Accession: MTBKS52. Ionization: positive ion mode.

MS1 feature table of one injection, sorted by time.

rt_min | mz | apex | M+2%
17.45 | 707.347 | 4.1e1 | -
17.45 | 1070.380 | 1.7e1 | -
17.45 | 606.557 | 8.8e1 | -
17.45 | 552.519 | 7.1e1 | -
17.45 | 704.645 | 4.3e1 | -
17.45 | 551.498 | 3.8e1 | -
17.45 | 853.383 | 1.6e1 | -
17.46 | 596.559 | 7.7e1 | -
17.46 | 562.492 | 6.3e1 | -
17.46 | 627.525 | 3.1e1 | -
17.46 | 506.440 | 2.6e1 | -
17.46 | 701.622 | 2.1e1 | -
17.47 | 710.590 | 3.0e1 | -
17.47 | 673.584 | 2.7e1 | -
17.47 | 494.437 | 2.6e1 | -
17.47 | 518.439 | 2.2e1 | -
17.47 | 433.315 | 1.7e1 | -
17.48 | 590.523 | 8.1e1 | -
17.48 | 510.467 | 5.4e1 | -
17.48 | 607.553 | 4.9e1 | -
17.48 | 631.549 | 3.9e1 | -
17.48 | 716.641 | 3.2e1 | -
17.48 | 498.873 | 2.3e1 | -
17.48 | 754.655 | 2.2e1 | -
17.49 | 566.520 | 8.9e1 | -
17.49 | 676.619 | 7.2e1 | -
17.49 | 688.622 | 5.4e1 | -
17.49 | 670.575 | 4.1e1 | -
17.49 | 520.459 | 3.6e1 | -
17.49 | 663.623 | 3.4e1 | -
17.49 | 612.604 | 2.7e1 | -
17.49 | 304.961 | 2.6e1 | -
17.49 | 570.461 | 1.8e1 | -
17.50 | 624.601 | 8.3e1 | -
17.50 | 144.983 | 4.7e1 | -
17.50 | 600.503 | 4.1e1 | -
17.50 | 656.556 | 4.1e1 | -
17.50 | 575.489 | 3.7e1 | -
17.50 | 599.490 | 3.7e1 | -
17.50 | 706.654 | 3.6e1 | -
17.50 | 554.528 | 7.0e1 | -
17.50 | 579.515 | 5.6e1 | -
17.50 | 553.512 | 4.9e1 | -
17.50 | 665.624 | 4.4e1 | -
17.50 | 577.516 | 4.2e1 | -
17.50 | 731.666 | 1.8e1 | -
17.51 | 633.563 | 5.1e1 | -
17.51 | 526.496 | 5.0e1 | -
17.51 | 614.517 | 4.9e1 | -
17.51 | 601.493 | 4.8e1 | -
17.51 | 565.510 | 4.6e1 | -
17.51 | 661.587 | 4.0e1 | -
17.51 | 718.654 | 3.8e1 | -
17.51 | 539.502 | 3.8e1 | -
17.51 | 587.495 | 3.2e1 | -
17.51 | 197.970 | 1.6e1 | -
17.52 | 580.532 | 8.4e1 | -
17.52 | 648.587 | 8.2e1 | -
17.52 | 646.580 | 7.6e1 | -
17.52 | 602.515 | 6.3e1 | -
17.52 | 658.566 | 5.5e1 | -
17.52 | 129.993 | 4.3e1 | -
17.52 | 362.913 | 3.7e1 | -
17.52 | 572.480 | 3.5e1 | -
17.52 | 677.614 | 3.2e1 | -
17.52 | 714.641 | 3.0e1 | -
17.52 | 533.451 | 2.6e1 | -
17.52 | 528.514 | 2.1e1 | -
17.52 | 517.404 | 2.0e1 | -
17.53 | 610.575 | 8.2e1 | -
17.53 | 596.571 | 7.7e1 | -
17.53 | 582.560 | 7.1e1 | -
17.53 | 650.608 | 6.9e1 | -
17.53 | 702.619 | 5.2e1 | -
17.53 | 469.889 | 3.3e1 | -
17.54 | 564.508 | 7.4e1 | -
17.54 | 624.590 | 7.2e1 | -
17.54 | 630.546 | 7.0e1 | -
17.54 | 666.619 | 5.9e1 | -
17.54 | 551.494 | 4.6e1 | -
17.54 | 704.637 | 4.3e1 | -
17.54 | 498.473 | 2.8e1 | -
17.54 | 671.565 | 2.8e1 | -
17.54 | 691.641 | 2.7e1 | -
17.54 | 507.443 | 1.9e1 | -
17.54 | 124.091 | 1.9e1 | -
17.54 | 259.143 | 1.5e1 | -
17.55 | 576.507 | 7.2e1 | -
17.55 | 674.611 | 7.1e1 | -
17.55 | 524.484 | 5.2e1 | -
17.55 | 182.190 | 4.7e1 | -
17.55 | 535.465 | 3.2e1 | -
17.55 | 712.590 | 2.5e1 | -
17.55 | 742.669 | 2.0e1 | -
17.55 | 217.100 | 1.6e1 | -
17.56 | 592.534 | 8.4e1 | -
17.56 | 604.530 | 7.6e1 | -
17.56 | 644.566 | 6.5e1 | -
17.56 | 595.552 | 5.2e1 | -
17.56 | 574.488 | 5.1e1 | -
17.56 | 637.590 | 4.9e1 | -
17.56 | 660.584 | 7.0e1 | -
17.56 | 664.621 | 6.8e1 | -
17.56 | 522.476 | 4.9e1 | -
17.56 | 441.282 | 4.4e1 | -
17.56 | 591.522 | 4.2e1 | -
17.56 | 512.475 | 3.6e1 | -
17.57 | 338.329 | 4.9e1 | -
17.57 | 526.504 | 4.2e1 | -
17.57 | 589.498 | 3.9e1 | -
17.57 | 563.492 | 3.8e1 | -
17.57 | 559.469 | 2.1e1 | -
17.58 | 616.532 | 6.1e1 | -
17.58 | 663.610 | 3.2e1 | -
17.58 | 730.656 | 2.7e1 | -
17.58 | 542.524 | 2.3e1 | -
17.59 | 273.158 | 4.9e1 | -
17.59 | 609.562 | 4.5e1 | -
17.59 | 546.456 | 3.1e1 | -
17.59 | 556.534 | 3.0e1 | -
17.59 | 570.555 | 3.0e1 | -
17.59 | 545.439 | 2.4e1 | -
17.59 | 498.462 | 2.3e1 | -
17.59 | 427.274 | 2.1e1 | -
17.60 | 661.599 | 4.1e1 | -
17.60 | 639.596 | 3.2e1 | -
17.60 | 525.480 | 2.3e1 | -
17.61 | 103.962 | 8.7e1 | -
17.61 | 102.133 | 3.6e1 | -
17.61 | 445.096 | 3.5e1 | -
17.61 | 680.643 | 3.4e1 | -
17.61 | 186.148 | 3.3e1 | -
17.61 | 677.624 | 3.1e1 | -
17.61 | 626.612 | 2.3e1 | -
17.61 | 145.987 | 2.3e1 | -
17.61 | 544.448 | 2.2e1 | -
17.61 | 421.309 | 2.2e1 | -
17.61 | 722.878 | 1.7e1 | -
17.61 | 469.899 | 8.2e1 | -
17.61 | 530.805 | 3.5e1 | -
17.61 | 665.634 | 2.9e1 | -
17.62 | 821.481 | 8.0e1 | -
17.62 | 105.959 | 3.6e1 | -
17.62 | 326.865 | 2.9e1 | -
17.62 | 557.432 | 1.8e1 | -
17.63 | 602.514 | 5.0e1 | -
17.63 | 644.549 | 4.8e1 | -
17.63 | 543.428 | 1.5e1 | -
17.64 | 662.608 | 6.6e1 | -
17.64 | 229.136 | 3.0e1 | -
17.64 | 598.786 | 2.0e1 | -
17.64 | 864.714 | 1.4e1 | -
17.65 | 401.913 | 4.6e1 | -
17.65 | 413.250 | 4.4e1 | -
17.65 | 626.516 | 3.3e1 | -
17.65 | 570.443 | 1.6e1 | -
17.66 | 624.589 | 6.1e1 | -
17.66 | 1110.683 | 5.9e1 | -
17.66 | 663.602 | 3.7e1 | -
17.66 | 431.898 | 2.7e1 | -
17.67 | 648.587 | 6.9e1 | -
17.67 | 1222.631 | 3.6e1 | -
17.67 | 651.615 | 3.5e1 | -
17.67 | 1314.648 | 3.5e1 | -
17.67 | 1210.641 | 2.7e1 | -
17.67 | 573.463 | 2.4e1 | -
17.67 | 1353.656 | 2.1e1 | -
17.67 | 102.095 | 2.0e1 | -
17.67 | 1042.711 | 8.3e1 | -
17.67 | 604.538 | 7.1e1 | -
17.67 | 809.801 | 5.4e1 | -
17.67 | 1013.740 | 3.8e1 | -
17.67 | 1043.729 | 2.9e1 | -
17.68 | 646.582 | 6.8e1 | -
17.68 | 741.815 | 6.2e1 | -
17.68 | 605.852 | 5.0e1 | -
17.68 | 945.756 | 4.7e1 | -
17.68 | 1006.664 | 4.2e1 | -
17.68 | 547.452 | 2.9e1 | -
17.68 | 1222.656 | 2.8e1 | -
17.68 | 572.468 | 2.8e1 | -
17.68 | 1450.589 | 2.5e1 | -
17.68 | 818.733 | 1.8e1 | -
17.68 | 976.727 | 1.6e1 | -
17.69 | 1110.700 | 7.0e1 | -
17.69 | 870.707 | 5.3e1 | -
17.69 | 1246.653 | 4.7e1 | -
17.69 | 1074.644 | 3.8e1 | -
17.69 | 1142.623 | 3.8e1 | -
17.69 | 544.437 | 2.2e1 | -
17.69 | 496.458 | 1.9e1 | -
17.70 | 802.731 | 6.1e1 | -
17.70 | 670.584 | 4.2e1 | -
17.70 | 666.767 | 3.8e1 | -
17.70 | 589.507 | 3.6e1 | -
17.70 | 1221.634 | 3.3e1 | -
17.70 | 839.782 | 3.3e1 | -
17.70 | 600.494 | 3.0e1 | -
17.70 | 486.218 | 2.9e1 | -
17.70 | 642.535 | 2.8e1 | -
